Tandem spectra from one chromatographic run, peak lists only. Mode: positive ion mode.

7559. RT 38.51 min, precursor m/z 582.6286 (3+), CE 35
m/z,Height
263.1161,8
385.9219,4
527.9743,9
678.2123,10
742.7159,100
743.5447,13

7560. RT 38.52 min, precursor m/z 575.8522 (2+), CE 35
m/z,Height
341.3021,14
462.5624,12
518.5015,33
519.1209,17
547.3364,37
563.2886,33
810.6050,100
811.5464,32
923.6375,30
1022.6778,19

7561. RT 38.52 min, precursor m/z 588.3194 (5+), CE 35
m/z,Height
552.0377,8
555.5556,28
570.1323,9
607.9196,12
626.8727,14
641.0551,21
655.0550,11
678.7582,12
694.2154,100
1936.3934,6

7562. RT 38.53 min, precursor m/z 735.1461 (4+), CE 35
m/z,Height
641.0616,19
678.6999,25
689.9398,11
694.1918,100
716.7504,12
835.5920,16
873.1899,33
924.9184,9
925.5215,14
1961.2706,19

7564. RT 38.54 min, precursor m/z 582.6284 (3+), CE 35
m/z,Height
263.1050,7
527.9505,9
678.1922,10
742.7393,100
743.5535,14

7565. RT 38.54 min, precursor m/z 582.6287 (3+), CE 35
m/z,Height
263.1525,7
385.8736,4
527.7857,9
677.9648,7
678.5894,4
742.6597,100

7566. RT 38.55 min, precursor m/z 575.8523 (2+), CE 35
m/z,Height
341.2557,13
462.4620,12
518.7028,44
547.1668,29
563.2992,26
777.1033,14
810.5948,100
811.5829,34
923.6468,28
1022.6656,19

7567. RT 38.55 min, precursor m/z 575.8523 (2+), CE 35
m/z,Height
341.2491,16
518.7885,26
547.6243,21
563.5499,17
567.6469,13
810.5391,100
811.5640,45
923.5917,26
924.6159,14
1022.6596,20

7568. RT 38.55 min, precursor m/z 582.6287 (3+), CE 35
m/z,Height
263.2280,8
385.8640,4
527.9321,9
678.2834,9
742.6805,100
743.6005,23

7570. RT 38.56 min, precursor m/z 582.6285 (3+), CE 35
m/z,Height
263.1753,7
385.8513,3
527.9379,8
678.2037,12
742.7387,100
743.5290,13

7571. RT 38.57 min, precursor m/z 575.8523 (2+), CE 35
m/z,Height
341.2917,12
462.5281,13
518.6000,44
547.0395,11
547.6436,24
563.2722,31
810.5491,100
811.6152,32
923.6487,28
1022.6755,20

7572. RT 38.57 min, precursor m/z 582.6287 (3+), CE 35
m/z,Height
263.1237,8
385.9530,4
527.9365,9
678.2248,10
742.7526,100
743.6851,21

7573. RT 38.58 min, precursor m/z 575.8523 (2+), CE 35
m/z,Height
341.2941,15
462.5303,13
518.8935,26
547.6078,20
563.5773,22
810.5715,100
811.5349,43
923.5986,25
924.6220,13
1022.7302,18

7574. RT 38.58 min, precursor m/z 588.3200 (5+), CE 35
m/z,Height
555.5461,30
570.1863,14
607.9328,13
626.8884,16
641.0207,30
678.6046,13
689.9478,10
694.2135,100
1968.3739,11
1988.7585,9

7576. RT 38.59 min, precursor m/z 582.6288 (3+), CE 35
m/z,Height
263.1498,10
385.8597,3
527.9411,8
678.1878,8
742.7126,100
743.6144,29

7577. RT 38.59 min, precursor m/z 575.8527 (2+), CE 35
m/z,Height
341.2441,19
518.9199,28
547.5769,27
563.4784,20
567.5474,12
810.5795,100
811.5403,45
923.5775,26
924.6553,16
1022.6552,22

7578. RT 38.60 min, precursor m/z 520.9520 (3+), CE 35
m/z,Height
391.3912,4
464.4205,100
634.3763,7
696.0612,54

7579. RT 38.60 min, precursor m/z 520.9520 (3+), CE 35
m/z,Height
391.3326,3
464.5286,100
634.4265,5
696.1746,52

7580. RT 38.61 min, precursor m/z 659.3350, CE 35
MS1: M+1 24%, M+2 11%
m/z,Height
476.2215,4
493.2652,5
494.2126,12
511.1541,62
528.2332,100
607.2606,4
620.9302,5
624.3315,16
641.3678,11
642.3185,19

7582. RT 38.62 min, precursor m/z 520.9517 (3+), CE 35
m/z,Height
464.4225,100
634.3907,5
696.0879,54

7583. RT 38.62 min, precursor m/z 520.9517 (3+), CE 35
m/z,Height
464.5395,100
465.3531,4
634.4782,4
696.1636,54

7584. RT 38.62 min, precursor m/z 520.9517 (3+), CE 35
m/z,Height
464.5856,100
696.2048,47
697.0390,4

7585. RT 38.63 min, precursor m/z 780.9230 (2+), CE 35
m/z,Height
574.0900,14
630.0832,19
665.4365,10
687.5449,26
696.1069,100
715.1070,38
731.6087,7
772.4483,5
1146.7124,20
1147.6940,7

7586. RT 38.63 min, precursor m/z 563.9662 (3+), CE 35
m/z,Height
507.4447,100
760.6002,51

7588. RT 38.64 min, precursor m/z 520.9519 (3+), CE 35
m/z,Height
464.4370,100
696.0748,55

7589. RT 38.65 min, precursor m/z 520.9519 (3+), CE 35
m/z,Height
464.5320,100
695.9474,34
696.5710,21

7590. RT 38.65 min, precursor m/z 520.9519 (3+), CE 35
m/z,Height
464.6080,100
695.9674,30
696.6392,27

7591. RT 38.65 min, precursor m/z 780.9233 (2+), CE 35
m/z,Height
574.0577,15
630.1095,21
665.6208,10
687.4246,21
688.0850,11
696.0620,100
715.1275,33
731.6251,7
772.4905,9
1146.6548,18

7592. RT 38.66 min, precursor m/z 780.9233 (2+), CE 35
m/z,Height
574.1028,14
630.0986,19
687.4178,12
688.1644,12
696.2322,100
706.1325,7
715.2330,38
772.6077,12
1146.6567,15
1147.6837,7

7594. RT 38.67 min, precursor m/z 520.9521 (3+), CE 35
m/z,Height
464.5917,100
696.1865,47
697.0231,8

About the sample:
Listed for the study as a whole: food metagenome, blank sample
Acquired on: LTQ-FT (Thermo Fisher Scientific)
Sample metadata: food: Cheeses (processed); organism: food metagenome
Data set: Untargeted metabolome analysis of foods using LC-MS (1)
